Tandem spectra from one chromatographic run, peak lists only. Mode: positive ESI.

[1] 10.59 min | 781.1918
107.9688=6.4; 146.9826=5.6; 184.0766=11.3; 203.1047=5.1; 282.0527=5.6
299.0679=4.8; 341.0256=4.4; 355.0702=17.2; 356.0728=10.4; 357.0696=21.8
359.0350=11.6; 360.0283=5.8; 373.1082=4.5; 777.5806=4.7; 779.4787=5.8
779.5307=7.5; 781.1907=100.0

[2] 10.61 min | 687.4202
184.0749=23.6; 193.0803=3.7; 196.1082=3.8; 209.0799=4.8; 237.1150=4.2
547.4843=4.1; 684.4433=5.8; 685.4371=28.6; 685.5217=7.3; 685.5791=13.4
687.4167=100.0

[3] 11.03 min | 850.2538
149.0463=7.0; 167.0565=4.1; 223.0656=17.3; 224.0661=4.2; 225.0454=5.6
266.9987=7.8; 281.0519=13.2; 285.0103=17.9; 297.0833=8.6; 299.0634=23.6
300.0652=9.1; 301.0580=5.2; 341.0208=14.3; 342.0208=3.9; 355.0711=100.0
356.0722=36.5; 357.0714=17.1; 359.0318=25.4; 360.0309=10.4; 371.1019=39.6
372.1021=11.0; 373.0921=6.3; 415.0425=5.4; 429.0900=24.2; 430.0914=9.8
431.0860=5.0; 445.1199=9.2; 446.1228=4.9

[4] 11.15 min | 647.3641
107.0662=5.5; 209.0782=6.0; 264.2684=6.5; 311.1512=5.8; 323.1448=5.4
329.1744=4.6; 645.5034=11.1; 647.3666=100.0

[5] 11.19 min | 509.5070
95.0871=3.4; 111.0806=3.3; 181.0833=5.6; 197.0803=3.1; 209.0793=5.7
219.0974=4.1; 225.2372=3.4; 226.2176=36.7; 243.2424=6.6; 253.1069=3.5
253.2643=17.3; 254.2493=83.8; 255.2525=17.7; 265.1054=3.0; 271.2764=18.6
272.2751=3.8; 281.2945=16.8; 282.2810=100.0; 283.2828=18.9; 284.2859=3.5
299.3080=13.4; 309.1649=3.0; 309.3228=5.8; 310.3116=39.7; 311.3148=5.7
507.2940=7.2; 507.3281=13.0; 509.5090=3.1

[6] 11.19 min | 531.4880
123.0434=4.6; 209.0795=3.9; 215.0212=3.7; 217.1066=5.7; 219.1037=4.2
255.1232=4.9; 265.1068=6.5; 307.1036=4.2; 339.2012=3.9; 426.7938=4.0
529.2679=4.2; 529.3743=6.8; 529.4160=9.3; 529.4570=8.7; 531.4890=100.0

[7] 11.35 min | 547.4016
123.0442=6.2; 138.0646=3.3; 181.0845=3.7; 193.0127=45.0; 193.0864=4.4
194.0189=9.2; 209.0781=5.7; 235.1014=5.3; 298.3499=18.9; 299.3479=4.7
305.1402=100.0; 305.2068=3.7; 306.1462=15.2; 307.1523=4.0; 323.1485=11.4
487.4064=3.7; 494.0072=4.8; 545.3145=5.4; 545.4067=23.8; 547.3941=8.9

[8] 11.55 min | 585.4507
123.0427=1.0; 137.0578=1.5; 179.1076=1.7; 209.0790=1.6; 251.0909=1.4
267.1179=1.1; 281.1273=1.2; 311.1108=1.1; 529.3923=4.2; 530.3965=3.0
558.0114=1.1; 582.3286=1.0; 582.8237=1.0; 582.9109=1.1; 583.2828=2.7
583.3712=1.3; 583.4908=1.3; 585.4505=100.0

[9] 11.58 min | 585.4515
123.0413=3.9; 137.0571=5.3; 197.0768=5.3; 211.0947=5.8; 235.1341=5.6
237.1126=11.8; 255.1197=5.8; 267.1237=3.9; 279.1219=5.8; 282.1368=3.9
293.1328=3.8; 297.1368=4.7; 309.1329=5.3; 337.2006=4.3; 529.3865=4.7
558.0153=4.8; 582.2878=4.6; 582.9094=5.2; 583.2998=13.0; 583.4232=4.6
583.5017=4.7; 585.4549=100.0

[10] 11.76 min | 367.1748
111.0820=41.8; 123.0420=100.0; 177.0888=53.4; 179.0682=83.2; 179.1051=48.1
181.0894=44.2; 193.0836=100.0; 205.1247=37.0; 209.0794=93.8; 223.0953=56.7
237.1073=77.4; 251.1264=37.5; 279.1225=54.3; 293.1514=44.7; 307.1493=62.5
307.1902=89.0; 365.1318=58.2; 365.1906=68.3; 367.1706=69.2

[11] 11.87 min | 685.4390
685.4385=100.0

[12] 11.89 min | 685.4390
685.4389=100.0

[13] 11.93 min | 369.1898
123.0408=100.0; 125.0222=32.7; 179.1021=52.6; 181.0832=78.1; 183.0634=43.0
195.0999=41.8; 209.0780=59.7; 223.0953=65.3; 237.1098=87.6; 255.1185=47.4
265.1068=31.1; 295.1491=30.7; 307.1903=32.3; 309.1313=46.2

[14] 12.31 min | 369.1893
123.0413=71.3; 163.0704=35.3; 179.0683=35.0; 181.0837=49.5; 183.0590=26.7
193.0854=38.8; 209.0829=44.3; 223.1017=37.4; 237.1097=100.0; 253.1401=31.1
255.1209=29.1; 277.1394=32.5; 295.1454=29.4; 309.1715=37.7; 367.1722=41.5
367.2102=28.4; 369.1906=59.2

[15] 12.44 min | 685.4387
137.0578=3.3; 183.0600=3.0; 193.0871=3.1; 197.0786=3.6; 209.0789=4.3
221.1189=3.1; 223.0947=3.4; 229.0950=4.0; 237.1098=4.7; 253.1071=4.4
253.1411=3.0; 307.1503=3.6; 329.1597=6.0; 337.1593=3.3; 353.2363=3.6
683.3491=3.0; 683.4280=9.0; 683.6479=4.3; 685.4381=100.0

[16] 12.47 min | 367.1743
121.0631=36.3; 123.0443=100.0; 179.1024=31.3; 181.0841=37.4; 197.0831=34.5
209.0779=47.7; 221.1071=33.8; 223.0904=53.0; 237.1077=44.5; 251.0906=33.4
307.1485=44.1; 307.2266=32.0; 309.1629=46.3; 365.1982=75.4; 367.1735=46.6

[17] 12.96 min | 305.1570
249.1103=8.2; 303.1423=15.8; 305.1581=100.0

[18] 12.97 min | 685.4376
123.0436=8.8; 181.0831=9.5; 195.0997=7.0; 211.0919=4.3; 221.1161=6.6
237.1097=6.5; 237.1489=4.2; 253.0780=4.4; 267.1227=4.5; 295.1475=5.1
327.1769=4.5; 683.3129=5.0; 683.4286=10.0; 685.4333=100.0

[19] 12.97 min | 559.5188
107.9668=4.2; 135.0045=3.5; 181.0848=5.5; 193.0841=3.4; 195.1006=5.5
197.0772=5.2; 211.0935=4.6; 224.0969=3.4; 235.1334=5.0; 253.1424=3.9
255.1187=5.2; 279.1582=3.7; 322.9651=4.0; 557.3014=18.2; 557.3903=4.9
557.4612=5.0; 559.5180=100.0

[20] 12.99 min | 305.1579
212.2361=8.4; 264.9817=4.1; 303.1453=9.8; 305.1574=100.0

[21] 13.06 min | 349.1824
123.0405=6.6; 179.0681=3.1; 221.1203=3.4; 235.0899=4.1; 293.1332=6.2
347.1307=6.3; 347.1681=16.1; 349.1838=100.0

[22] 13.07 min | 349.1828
123.0399=3.7; 291.1590=4.4; 293.1384=4.9; 347.1664=12.1; 347.2169=5.4
349.1833=100.0

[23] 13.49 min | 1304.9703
622.0316=8.4; 623.0319=5.1; 683.9479=20.1; 684.9535=5.3; 685.9568=5.9
701.9604=100.0; 702.9667=9.5; 703.9633=52.0; 704.9640=10.4; 705.9595=3.8
711.9516=17.0; 713.9537=9.8; 714.9555=6.3; 1304.9701=17.6

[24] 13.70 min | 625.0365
393.9707=2.2; 455.9887=2.2; 475.9931=2.3; 477.9897=4.4; 540.0056=10.9
558.0175=3.6; 622.0288=100.0; 623.0316=18.2

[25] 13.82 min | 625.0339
393.9710=2.5; 455.9883=2.4; 475.9933=2.2; 477.9897=4.6; 540.0063=12.0
558.0162=3.8; 622.0287=100.0; 623.0309=18.1

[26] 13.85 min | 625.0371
393.9710=2.6; 455.9879=2.1; 475.9933=2.7; 477.9893=4.5; 540.0063=11.0
558.0165=3.9; 622.0286=100.0; 623.0316=18.0

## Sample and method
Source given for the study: food metagenome
Mass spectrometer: maXis
Sample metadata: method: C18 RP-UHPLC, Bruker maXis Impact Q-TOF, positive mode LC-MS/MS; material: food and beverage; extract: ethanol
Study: Global Foodomics dataset 3500
